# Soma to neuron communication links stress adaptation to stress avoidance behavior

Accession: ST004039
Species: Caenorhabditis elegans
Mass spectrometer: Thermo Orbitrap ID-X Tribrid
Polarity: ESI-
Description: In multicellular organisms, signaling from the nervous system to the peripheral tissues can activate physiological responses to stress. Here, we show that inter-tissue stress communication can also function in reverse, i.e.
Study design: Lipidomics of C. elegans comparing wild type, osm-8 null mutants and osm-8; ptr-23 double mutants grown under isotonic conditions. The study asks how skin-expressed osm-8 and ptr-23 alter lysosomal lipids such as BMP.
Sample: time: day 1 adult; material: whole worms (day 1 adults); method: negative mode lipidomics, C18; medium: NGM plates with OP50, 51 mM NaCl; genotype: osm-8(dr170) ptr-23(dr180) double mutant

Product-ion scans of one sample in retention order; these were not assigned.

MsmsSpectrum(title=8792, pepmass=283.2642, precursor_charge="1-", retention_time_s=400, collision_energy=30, x=np.array([283.3461, 283.3295, 283.2643, 283.1978, 283.1562]), I=np.array([1, 1, 100, 1, 1]))

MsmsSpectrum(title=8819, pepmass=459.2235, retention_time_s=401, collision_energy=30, x=np.array([340.7307, 232.7678, 179.2197, 154.9834, 111.8481, 97.0656, 78.9279, 59.0138]), I=np.array([28, 26, 31, 29, 30, 32, 34, 100]))

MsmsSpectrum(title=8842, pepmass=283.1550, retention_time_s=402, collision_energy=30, x=np.array([83.0505]), I=np.array([100]))

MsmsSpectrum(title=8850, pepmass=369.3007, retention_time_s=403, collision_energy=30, x=np.array([369.2955, 214.1925, 153.9533, 99.0089, 59.0140]), I=np.array([91, 62, 58, 59, 100]))

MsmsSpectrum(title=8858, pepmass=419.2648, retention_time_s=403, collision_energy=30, x=np.array([312.2861, 180.2032, 109.9742, 105.9521, 97.0657, 73.0293, 59.0139, 57.0348]), I=np.array([27, 27, 26, 27, 45, 39, 100, 28]))

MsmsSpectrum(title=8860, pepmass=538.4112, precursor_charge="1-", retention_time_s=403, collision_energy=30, x=np.array([99.0088]), I=np.array([100]))

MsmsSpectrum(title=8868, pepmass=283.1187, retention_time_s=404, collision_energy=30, x=np.array([283.1202, 83.0501]), I=np.array([85, 100]))

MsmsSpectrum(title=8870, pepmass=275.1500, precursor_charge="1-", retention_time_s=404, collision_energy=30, x=np.array([275.1541, 236.0164, 143.0710, 91.9663, 59.0140]), I=np.array([100, 26, 45, 34, 41]))

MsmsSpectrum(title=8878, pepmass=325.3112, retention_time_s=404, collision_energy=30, x=np.array([325.3142, 153.3810, 114.2201, 76.7956, 50.4309]), I=np.array([100, 16, 18, 18, 17]))

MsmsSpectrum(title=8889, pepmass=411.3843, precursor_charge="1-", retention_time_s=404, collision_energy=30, x=np.array([411.3888, 383.3495, 291.6809, 247.0912, 157.9572, 109.0043, 59.0140]), I=np.array([100, 16, 13, 13, 13, 14, 14]))

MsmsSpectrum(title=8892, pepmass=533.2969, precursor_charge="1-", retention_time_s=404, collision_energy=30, x=np.array([503.5833, 309.2584, 236.8319, 145.0511, 102.0345, 101.0520, 97.0655, 59.0140]), I=np.array([100, 83, 78, 84, 87, 84, 93, 92]))

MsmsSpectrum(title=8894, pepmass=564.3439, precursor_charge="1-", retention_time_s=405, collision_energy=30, x=np.array([564.3444, 99.0086]), I=np.array([100, 3]))

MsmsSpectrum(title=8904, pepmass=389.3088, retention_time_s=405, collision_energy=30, x=np.array([186.8925, 124.6129, 121.8189, 102.1878, 87.6861, 87.0084, 83.2760, 76.8425, 59.0139]), I=np.array([6, 5, 5, 5, 6, 7, 5, 5, 100]))

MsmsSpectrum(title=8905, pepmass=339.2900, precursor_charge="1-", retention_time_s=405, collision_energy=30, x=np.array([339.2863, 162.9334, 59.3058]), I=np.array([100, 13, 12]))

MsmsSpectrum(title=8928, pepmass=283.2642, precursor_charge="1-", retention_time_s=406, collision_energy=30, x=np.array([283.2643, 83.0502]), I=np.array([100, 1]))

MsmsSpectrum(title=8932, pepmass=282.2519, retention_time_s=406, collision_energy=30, x=np.array([282.2513, 277.1520, 177.4291]), I=np.array([100, 8, 9]))

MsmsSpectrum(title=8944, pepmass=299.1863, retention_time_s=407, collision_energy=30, x=np.array([299.1900, 263.8798, 217.0034, 176.1102, 91.0239, 87.0088, 59.0139]), I=np.array([100, 39, 77, 48, 34, 50, 54]))

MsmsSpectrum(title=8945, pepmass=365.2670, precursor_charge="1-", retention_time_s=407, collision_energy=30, x=np.array([283.2643, 84.9297, 80.6872, 59.0140]), I=np.array([100, 14, 15, 20]))

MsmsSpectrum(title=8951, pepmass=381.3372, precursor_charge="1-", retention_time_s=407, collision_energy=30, x=np.array([268.1121, 217.0036, 121.0297]), I=np.array([61, 80, 100]))

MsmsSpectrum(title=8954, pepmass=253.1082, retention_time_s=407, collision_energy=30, x=np.array([209.1538, 171.1029, 59.0560]), I=np.array([100, 18, 17]))

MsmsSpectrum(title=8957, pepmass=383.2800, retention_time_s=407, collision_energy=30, x=np.array([383.2829, 225.6577, 157.3102, 152.4222, 106.8929, 59.0139, 51.7972, 51.7608]), I=np.array([100, 29, 28, 32, 27, 40, 33, 31]))

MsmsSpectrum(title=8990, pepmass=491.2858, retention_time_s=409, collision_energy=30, x=np.array([299.0617, 237.9517, 80.9939, 59.0141]), I=np.array([35, 35, 33, 100]))

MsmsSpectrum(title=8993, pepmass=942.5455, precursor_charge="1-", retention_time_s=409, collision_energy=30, x=np.array([787.5276, 277.2180, 169.0005, 141.0168]), I=np.array([5, 9, 4, 100]))

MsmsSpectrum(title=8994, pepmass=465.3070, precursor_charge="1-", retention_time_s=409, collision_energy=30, x=np.array([405.2881, 346.1938, 255.1893, 248.1759, 94.0282, 89.9771, 71.0033, 61.9883, 59.0139]), I=np.array([42, 28, 30, 27, 26, 32, 29, 30, 100]))

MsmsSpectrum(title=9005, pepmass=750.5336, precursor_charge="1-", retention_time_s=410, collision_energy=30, x=np.array([750.5359, 528.5961, 184.8846, 129.1587]), I=np.array([100, 2, 2, 2]))

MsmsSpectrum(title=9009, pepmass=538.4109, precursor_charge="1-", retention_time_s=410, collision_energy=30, x=np.array([363.1838, 165.4924, 141.4611, 123.4334, 99.0085, 78.2249, 74.6466, 61.9884]), I=np.array([13, 11, 11, 12, 100, 11, 10, 11]))

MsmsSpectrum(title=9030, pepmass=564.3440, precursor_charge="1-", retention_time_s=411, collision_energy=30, x=np.array([564.3445, 504.2165, 61.9882]), I=np.array([100, 1, 1]))

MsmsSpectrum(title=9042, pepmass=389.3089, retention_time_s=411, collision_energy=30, x=np.array([145.7386, 143.0709, 141.7034, 114.2967, 87.0088, 70.4805, 64.4963, 59.8644, 59.0138, 50.2027]), I=np.array([6, 8, 6, 7, 14, 6, 7, 7, 100, 7]))

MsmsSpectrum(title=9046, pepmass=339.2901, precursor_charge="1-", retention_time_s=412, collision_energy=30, x=np.array([204.6277, 137.5275, 109.2338, 99.9869, 63.4183, 50.1566]), I=np.array([100, 82, 94, 80, 79, 79]))

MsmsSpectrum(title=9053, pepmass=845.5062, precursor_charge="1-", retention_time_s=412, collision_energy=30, x=np.array([432.8200, 408.2279, 398.0943]), I=np.array([100, 95, 94]))

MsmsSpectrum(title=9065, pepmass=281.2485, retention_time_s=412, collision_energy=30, x=np.array([281.2487, 89.7779]), I=np.array([100, 1]))

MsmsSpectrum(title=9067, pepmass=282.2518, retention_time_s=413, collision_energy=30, x=np.array([282.2519, 178.8334, 112.4987, 53.4848, 52.5363]), I=np.array([100, 7, 8, 9, 9]))

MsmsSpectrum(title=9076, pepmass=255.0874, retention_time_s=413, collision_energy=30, x=np.array([255.2592, 255.2327, 255.1980, 255.1604, 255.1246]), I=np.array([2, 100, 9, 2, 1]))

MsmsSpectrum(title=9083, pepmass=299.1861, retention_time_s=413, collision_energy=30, x=np.array([299.1886, 217.0029, 154.1795, 87.0086, 73.0295, 59.0139]), I=np.array([100, 95, 34, 77, 55, 95]))

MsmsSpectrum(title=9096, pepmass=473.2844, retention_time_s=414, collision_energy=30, x=np.array([473.2823, 97.0661, 87.0089, 59.0139, 54.0419]), I=np.array([100, 10, 13, 27, 8]))

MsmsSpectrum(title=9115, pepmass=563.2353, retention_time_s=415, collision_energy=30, x=np.array([504.2161, 503.2141, 296.3228, 131.0287]), I=np.array([10, 100, 5, 5]))

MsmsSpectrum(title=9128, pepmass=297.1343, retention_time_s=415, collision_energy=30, x=np.array([259.9367]), I=np.array([100]))

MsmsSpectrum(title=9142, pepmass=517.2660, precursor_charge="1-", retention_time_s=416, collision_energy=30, x=np.array([295.1935, 178.9438, 113.0611, 59.0137]), I=np.array([57, 46, 47, 100]))

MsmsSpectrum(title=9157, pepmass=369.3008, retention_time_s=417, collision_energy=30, x=np.array([369.2986, 127.3045, 104.2497, 92.7833, 59.0138, 54.8106]), I=np.array([100, 25, 32, 24, 62, 25]))

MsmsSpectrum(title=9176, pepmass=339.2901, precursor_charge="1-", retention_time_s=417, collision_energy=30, x=np.array([339.2857, 67.0469, 60.8928, 55.0489]), I=np.array([100, 11, 12, 12]))

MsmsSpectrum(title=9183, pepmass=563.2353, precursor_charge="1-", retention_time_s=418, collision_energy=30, x=np.array([505.2180, 504.2157, 503.2098, 81.9769, 64.9252]), I=np.array([11, 100, 9, 8, 8]))

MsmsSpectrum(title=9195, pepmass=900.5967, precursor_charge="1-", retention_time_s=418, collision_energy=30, x=np.array([319.2266, 318.8583, 285.4797, 281.2491]), I=np.array([95, 23, 24, 100]))

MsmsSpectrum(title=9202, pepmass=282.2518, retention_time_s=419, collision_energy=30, x=np.array([282.2515, 244.5696, 195.5446, 85.7266, 83.0504, 75.1445, 69.1985, 68.6591, 68.2282, 50.3418]), I=np.array([100, 7, 7, 7, 8, 7, 6, 6, 8, 7]))

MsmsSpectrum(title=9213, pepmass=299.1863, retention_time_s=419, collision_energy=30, x=np.array([299.1892, 281.1763, 236.0203, 217.0045, 204.1173, 113.0607, 87.0090, 79.9662, 63.8922, 59.0140]), I=np.array([81, 42, 32, 40, 34, 40, 56, 30, 34, 100]))

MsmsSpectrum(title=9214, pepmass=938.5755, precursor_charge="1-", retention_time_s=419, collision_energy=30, x=np.array([938.5747, 491.9570]), I=np.array([100, 9]))

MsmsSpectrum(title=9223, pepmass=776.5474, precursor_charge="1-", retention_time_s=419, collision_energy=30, x=np.array([776.5526, 466.3313, 309.2085, 302.2227, 291.1980, 280.2355, 279.2333, 183.0825, 171.1025, 160.1289]), I=np.array([100, 5, 7, 5, 10, 3, 5, 3, 7, 4]))

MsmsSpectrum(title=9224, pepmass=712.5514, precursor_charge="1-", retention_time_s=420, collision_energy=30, x=np.array([712.5488, 556.4017, 353.0385, 83.9766]), I=np.array([100, 15, 21, 14]))

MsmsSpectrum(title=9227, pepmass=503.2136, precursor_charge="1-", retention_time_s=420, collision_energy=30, x=np.array([503.2120, 169.0001, 87.0091, 59.9428, 59.0139]), I=np.array([100, 7, 8, 6, 18]))

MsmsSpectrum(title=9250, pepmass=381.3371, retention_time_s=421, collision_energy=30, x=np.array([381.3404, 296.9721, 209.3458, 64.4628, 53.1605, 52.1496]), I=np.array([100, 13, 12, 14, 12, 14]))

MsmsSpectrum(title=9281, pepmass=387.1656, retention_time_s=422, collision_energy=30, x=np.array([300.4628, 289.4728, 174.3871, 99.0454, 59.0138]), I=np.array([18, 19, 18, 17, 100]))

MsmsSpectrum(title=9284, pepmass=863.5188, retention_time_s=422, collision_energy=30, x=np.array([789.5245, 788.5172, 303.2225, 302.2208, 301.2173, 279.2240, 278.2207, 277.2173, 258.2322, 168.0427]), I=np.array([26, 16, 33, 72, 64, 45, 92, 100, 14, 15]))

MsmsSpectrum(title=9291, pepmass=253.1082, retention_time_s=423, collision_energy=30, x=np.array([209.1557]), I=np.array([100]))

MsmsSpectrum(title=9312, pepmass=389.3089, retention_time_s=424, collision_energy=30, x=np.array([377.3767, 87.0090, 59.0138, 57.0343]), I=np.array([5, 7, 100, 5]))

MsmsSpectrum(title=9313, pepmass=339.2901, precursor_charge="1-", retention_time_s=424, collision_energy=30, x=np.array([191.9510, 59.0137]), I=np.array([76, 100]))

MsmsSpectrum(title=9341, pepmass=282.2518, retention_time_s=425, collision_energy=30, x=np.array([282.2520, 272.5317, 270.9107, 150.4921, 145.6107, 143.2064, 105.9443, 87.6732]), I=np.array([100, 6, 7, 5, 6, 6, 6, 6]))

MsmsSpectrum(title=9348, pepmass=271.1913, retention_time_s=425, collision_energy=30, x=np.array([271.1934, 132.9461, 87.0088, 84.9526, 59.0139]), I=np.array([100, 27, 53, 29, 50]))

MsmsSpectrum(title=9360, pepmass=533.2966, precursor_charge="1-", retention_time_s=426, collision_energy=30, x=np.array([474.1425, 232.9045, 114.9534, 97.0656, 59.0139]), I=np.array([33, 34, 33, 49, 100]))

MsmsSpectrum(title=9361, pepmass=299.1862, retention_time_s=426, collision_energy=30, x=np.array([299.1895, 240.0842, 217.0049, 181.1880, 99.0453, 84.8965, 59.0138]), I=np.array([100, 21, 42, 24, 23, 23, 57]))

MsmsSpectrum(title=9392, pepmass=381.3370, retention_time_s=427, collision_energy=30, x=np.array([381.3419, 243.1049, 174.7918, 161.0209, 153.0014]), I=np.array([100, 12, 11, 11, 12]))

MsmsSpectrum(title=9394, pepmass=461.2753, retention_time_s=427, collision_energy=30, x=np.array([228.2770, 97.0662, 87.0098, 59.0138]), I=np.array([19, 22, 18, 100]))

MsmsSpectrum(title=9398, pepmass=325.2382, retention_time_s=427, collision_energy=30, x=np.array([325.2382, 202.9294]), I=np.array([100, 32]))

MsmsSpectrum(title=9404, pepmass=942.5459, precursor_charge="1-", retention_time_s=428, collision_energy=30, x=np.array([548.4597, 476.5918, 271.1264, 200.5249, 141.0169, 120.8019]), I=np.array([4, 4, 4, 4, 100, 3]))

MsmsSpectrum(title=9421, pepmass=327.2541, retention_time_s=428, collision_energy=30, x=np.array([327.2571, 324.7375, 309.2440, 113.0610, 87.9549, 59.0138, 52.0597]), I=np.array([100, 18, 28, 23, 17, 36, 18]))

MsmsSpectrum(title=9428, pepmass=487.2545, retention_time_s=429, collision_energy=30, x=np.array([457.9456, 81.0223, 74.1699, 59.0139]), I=np.array([32, 31, 32, 100]))

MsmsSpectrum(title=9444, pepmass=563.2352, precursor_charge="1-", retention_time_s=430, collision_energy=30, x=np.array([504.2167, 503.2148, 408.2186, 347.1260, 132.9724, 87.0084, 67.0529]), I=np.array([7, 100, 4, 3, 3, 3, 3]))

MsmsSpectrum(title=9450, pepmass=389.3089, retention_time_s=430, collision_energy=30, x=np.array([174.5367, 139.8924, 59.0138]), I=np.array([7, 6, 100]))

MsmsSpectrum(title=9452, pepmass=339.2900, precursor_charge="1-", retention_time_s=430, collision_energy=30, x=np.array([316.7728, 125.9881]), I=np.array([81, 100]))

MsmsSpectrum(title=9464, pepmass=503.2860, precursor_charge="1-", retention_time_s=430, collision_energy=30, x=np.array([400.0331, 293.2605, 217.8970, 113.0609, 87.0086, 59.0138, 55.9131]), I=np.array([27, 26, 32, 32, 41, 100, 41]))

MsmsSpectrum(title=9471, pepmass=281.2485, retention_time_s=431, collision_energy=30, x=np.array([281.2487, 187.8851]), I=np.array([100, 1]))

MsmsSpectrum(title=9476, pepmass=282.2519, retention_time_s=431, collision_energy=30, x=np.array([282.2520, 193.7894, 180.5163, 117.2951, 99.0456]), I=np.array([100, 6, 8, 6, 6]))

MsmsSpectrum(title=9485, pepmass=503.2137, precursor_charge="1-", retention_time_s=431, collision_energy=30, x=np.array([503.2146, 175.8072, 97.0659, 87.0090, 59.0816, 59.0137, 55.9131]), I=np.array([100, 3, 3, 4, 3, 9, 5]))

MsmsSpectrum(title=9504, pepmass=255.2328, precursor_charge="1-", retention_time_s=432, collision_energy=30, x=np.array([255.2326, 87.0086]), I=np.array([100, 1]))

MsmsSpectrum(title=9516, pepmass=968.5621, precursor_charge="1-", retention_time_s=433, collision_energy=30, x=np.array([540.1287, 325.9832, 303.2337, 141.0169]), I=np.array([3, 3, 4, 100]))

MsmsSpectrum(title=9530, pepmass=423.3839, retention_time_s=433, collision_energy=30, x=np.array([423.3861, 384.7095, 372.4581, 349.3801, 70.9395]), I=np.array([100, 6, 7, 6, 6]))

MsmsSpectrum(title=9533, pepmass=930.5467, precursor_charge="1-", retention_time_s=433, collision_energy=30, x=np.array([446.0576, 393.4791, 210.0385, 165.8614, 141.0170, 102.0183]), I=np.array([14, 14, 14, 13, 100, 13]))

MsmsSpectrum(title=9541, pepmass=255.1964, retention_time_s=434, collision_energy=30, x=np.array([255.2598, 255.2326, 255.1978, 255.1626, 255.1249]), I=np.array([2, 100, 11, 1, 1]))

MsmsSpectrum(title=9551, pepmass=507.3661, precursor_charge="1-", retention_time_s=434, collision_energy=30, x=np.array([507.3669, 425.3653, 383.3518, 59.0138]), I=np.array([33, 100, 54, 92]))

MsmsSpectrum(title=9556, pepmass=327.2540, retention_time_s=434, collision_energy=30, x=np.array([327.2567, 309.2461, 167.0741, 139.8248, 113.0610, 87.0086, 59.0138]), I=np.array([100, 17, 16, 17, 17, 18, 44]))

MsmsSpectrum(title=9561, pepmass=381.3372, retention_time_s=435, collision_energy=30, x=np.array([381.3398, 178.8364, 156.0563, 64.0307, 56.9349]), I=np.array([100, 11, 10, 14, 11]))

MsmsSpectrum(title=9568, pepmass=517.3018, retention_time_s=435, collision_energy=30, x=np.array([297.2733, 249.7765, 237.7947, 107.9167, 97.0662, 59.0139]), I=np.array([34, 40, 42, 32, 57, 100]))

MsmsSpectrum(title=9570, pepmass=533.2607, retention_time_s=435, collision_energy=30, x=np.array([374.2100, 93.9126, 87.0089, 59.0139]), I=np.array([69, 66, 87, 100]))

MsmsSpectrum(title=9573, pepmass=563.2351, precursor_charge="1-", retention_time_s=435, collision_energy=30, x=np.array([504.2180, 503.2142, 279.4322, 140.2013]), I=np.array([6, 100, 3, 3]))

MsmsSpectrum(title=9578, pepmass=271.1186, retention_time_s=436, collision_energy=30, x=np.array([271.1169, 227.1292, 153.0220, 108.8491, 87.0085, 59.0138]), I=np.array([100, 29, 23, 22, 37, 46]))

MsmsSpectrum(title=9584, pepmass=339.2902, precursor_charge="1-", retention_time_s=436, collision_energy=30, x=np.array([339.2855, 312.3307, 59.0140]), I=np.array([100, 7, 9]))

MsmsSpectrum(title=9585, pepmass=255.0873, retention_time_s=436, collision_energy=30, x=np.array([255.2597, 255.2325, 255.1970, 255.1622, 255.1226]), I=np.array([2, 100, 12, 1, 1]))

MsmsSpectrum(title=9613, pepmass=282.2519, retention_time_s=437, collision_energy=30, x=np.array([282.2517, 169.5528, 122.4064, 111.5640, 54.2174]), I=np.array([100, 6, 7, 6, 5]))

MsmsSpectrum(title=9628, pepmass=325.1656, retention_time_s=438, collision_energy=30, x=np.array([199.1763, 68.0803, 51.9109]), I=np.array([100, 82, 85]))

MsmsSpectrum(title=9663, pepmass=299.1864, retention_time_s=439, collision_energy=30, x=np.array([299.1896, 288.1795, 266.2821, 217.0048, 87.0091, 59.0139]), I=np.array([100, 32, 38, 48, 85, 78]))

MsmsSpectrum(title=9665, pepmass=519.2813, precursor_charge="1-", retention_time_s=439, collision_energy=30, x=np.array([359.2425, 287.7818, 113.0604, 99.0455, 59.0139]), I=np.array([40, 40, 65, 49, 100]))

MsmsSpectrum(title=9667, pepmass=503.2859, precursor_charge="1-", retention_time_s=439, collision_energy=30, x=np.array([99.0455, 97.0664, 59.0138]), I=np.array([44, 33, 100]))

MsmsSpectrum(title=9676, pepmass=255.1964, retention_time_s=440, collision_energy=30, x=np.array([255.1969, 235.7858]), I=np.array([100, 4]))

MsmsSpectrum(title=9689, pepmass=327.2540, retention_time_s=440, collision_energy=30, x=np.array([327.2563, 197.1571, 113.0613, 112.8989, 80.0272, 59.0136]), I=np.array([100, 18, 20, 21, 16, 41]))

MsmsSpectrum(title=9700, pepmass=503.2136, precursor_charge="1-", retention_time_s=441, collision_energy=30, x=np.array([503.2125, 353.9544, 312.1476, 272.7537, 113.0605, 112.9856, 97.0663, 87.0092, 59.0140]), I=np.array([100, 10, 11, 11, 15, 14, 14, 15, 31]))

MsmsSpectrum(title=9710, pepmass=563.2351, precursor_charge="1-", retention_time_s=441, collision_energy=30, x=np.array([503.2129, 283.0901, 104.6358, 85.3000]), I=np.array([100, 7, 7, 7]))

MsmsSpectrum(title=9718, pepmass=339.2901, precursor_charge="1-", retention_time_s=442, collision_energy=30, x=np.array([339.2878, 243.9778, 99.0753]), I=np.array([100, 7, 8]))

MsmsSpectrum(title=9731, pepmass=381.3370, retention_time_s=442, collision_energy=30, x=np.array([381.3398, 377.5799, 143.0210, 140.5485, 58.5973, 53.9624]), I=np.array([100, 16, 13, 13, 17, 13]))

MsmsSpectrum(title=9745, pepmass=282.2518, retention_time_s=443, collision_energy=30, x=np.array([282.2523, 77.3169, 70.1848, 57.9632]), I=np.array([100, 7, 7, 7]))

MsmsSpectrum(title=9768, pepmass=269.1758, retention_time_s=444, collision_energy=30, x=np.array([269.1771, 72.9931]), I=np.array([100, 87]))

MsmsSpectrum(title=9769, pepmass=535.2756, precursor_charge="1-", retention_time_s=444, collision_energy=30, x=np.array([236.3881, 193.5866, 135.6151, 131.8006, 128.0275, 90.3544, 61.9886, 58.4852, 56.9190]), I=np.array([83, 84, 84, 90, 88, 80, 100, 79, 87]))

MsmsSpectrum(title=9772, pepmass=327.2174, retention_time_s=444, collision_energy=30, x=np.array([327.2132, 113.0610, 59.0139]), I=np.array([67, 57, 100]))
